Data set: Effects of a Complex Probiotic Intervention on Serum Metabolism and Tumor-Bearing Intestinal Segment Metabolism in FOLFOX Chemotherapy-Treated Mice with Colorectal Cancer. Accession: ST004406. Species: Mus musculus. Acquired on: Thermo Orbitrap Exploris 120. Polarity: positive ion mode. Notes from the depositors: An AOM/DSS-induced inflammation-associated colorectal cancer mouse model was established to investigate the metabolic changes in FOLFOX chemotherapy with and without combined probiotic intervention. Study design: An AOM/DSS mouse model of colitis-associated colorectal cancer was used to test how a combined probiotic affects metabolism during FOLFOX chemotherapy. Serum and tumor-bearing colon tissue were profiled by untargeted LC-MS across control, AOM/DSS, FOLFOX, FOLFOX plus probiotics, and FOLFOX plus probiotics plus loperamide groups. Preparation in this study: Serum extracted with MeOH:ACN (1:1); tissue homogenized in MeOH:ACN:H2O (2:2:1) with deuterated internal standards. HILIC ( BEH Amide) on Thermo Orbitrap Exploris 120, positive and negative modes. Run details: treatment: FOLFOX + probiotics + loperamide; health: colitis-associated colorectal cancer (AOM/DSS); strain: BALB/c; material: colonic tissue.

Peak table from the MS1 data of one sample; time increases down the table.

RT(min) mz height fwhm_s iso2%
4.57 509.606 5.6e5 3 -
4.57 754.178 5.5e5 4 -
4.57 651.115 3.8e5 5 -
4.57 433.562 3.2e5 4 -
4.57 392.113 1.8e5 9 -
4.58 264.039 1.9e5 3 -
4.58 401.918 1.7e5 13 -
4.59 185.070 1.3e6 3 -
4.59 463.922 4.0e5 3 -
4.59 601.335 3.4e5 6 -
4.59 457.258 3.4e5 3 -
4.59 415.135 2.3e5 3 -
4.61 754.409 8.0e5 2 -
4.61 338.113 3.5e5 3 -
4.61 796.225 2.3e5 5 -
4.61 465.025 1.9e5 6 -
4.62 524.958 1.3e6 2 -
4.62 754.660 1.1e6 3 -
4.62 347.074 9.6e5 7 -
4.62 325.092 7.7e5 5 -
4.62 455.155 2.4e5 5 -
4.62 208.118 2.3e5 47 -
4.62 1079.803 2.0e5 3 -
4.62 421.983 1.8e5 9 -
4.63 185.071 2.7e6 3 -
4.63 263.052 2.0e6 7 -
4.63 619.005 1.7e6 3 -
4.63 125.000 8.4e5 7 -
4.63 487.098 7.2e5 7 -
4.63 427.107 7.1e5 5 -
4.63 394.087 6.0e5 5 -
4.63 86.096 6.0e5 10 -
4.63 202.977 3.1e5 7 -
4.63 466.085 2.3e5 5 -
4.63 385.059 1.9e5 7 -
4.63 243.074 1.8e5 9 -
4.63 507.072 1.7e5 7 -
4.64 264.047 1.3e6 8 -
4.64 342.016 1.1e6 7 -
4.64 304.032 7.3e5 9 -
4.64 264.055 6.3e5 8 -
4.64 304.098 4.5e5 7 -
4.64 440.243 2.6e5 3 -
4.64 334.053 2.5e5 11 -
4.64 1114.748 2.2e5 5 -
4.64 531.136 2.2e5 7 -
4.64 405.095 2.1e5 4 -
4.64 284.032 2.1e5 6 -
4.64 290.269 2.0e5 60 -
4.64 412.248 1.9e5 13 -
4.65 222.029 2.0e6 8 9
4.65 389.120 5.5e5 5 -
4.65 98.985 4.9e5 8 -
4.65 443.965 3.5e5 8 -
4.65 382.075 2.3e5 9 -
4.65 423.991 1.9e5 8 -
4.65 216.134 1.7e5 94 -
4.66 340.028 2.0e6 11 -
4.66 184.096 7.9e5 6 -
4.66 366.053 3.9e5 8 -
4.66 198.088 1.7e5 10 -
4.67 184.056 1.0e6 7 -
4.67 326.014 7.0e5 10 -
4.67 352.064 4.8e5 10 -
4.67 655.936 4.8e5 4 -
4.67 341.988 4.2e5 10 -
4.67 656.079 4.1e5 3 -
4.67 393.234 4.0e5 3 -
4.67 656.222 2.9e5 2 -
4.67 499.974 2.5e5 8 -
4.67 570.267 2.5e5 3 -
4.67 573.944 2.1e5 4 -
4.67 560.787 2.0e5 5 -
4.67 764.923 1.9e5 4 -
4.67 639.070 1.8e5 5 -
4.67 176.961 1.7e5 7 -
4.68 345.078 8.4e5 5 -
4.68 363.999 5.0e5 10 -
4.68 486.254 4.6e5 2 -
4.68 765.091 3.7e5 3 -
4.68 521.969 2.4e5 9 -
4.68 357.934 1.8e5 18 -
4.69 696.156 3.6e5 3 -
4.71 375.224 5.7e5 3 -
4.71 204.147 3.2e5 20 -
4.71 869.485 3.0e5 5 -
4.71 184.141 2.3e5 3 -
4.71 474.754 2.0e5 3 -
4.71 869.345 2.0e5 6 -
4.72 760.802 2.4e5 7 -
4.72 760.679 2.1e5 3 -
4.73 478.769 1.7e6 5 -
4.73 323.698 5.2e5 3 -
4.73 793.599 3.4e5 3 -
4.73 442.747 3.2e5 3 -
4.73 761.054 3.1e5 3 -
4.73 332.687 2.1e5 2 -
4.74 451.240 7.5e5 8 -
4.74 316.690 3.7e5 3 -
4.74 760.927 2.6e5 4 -
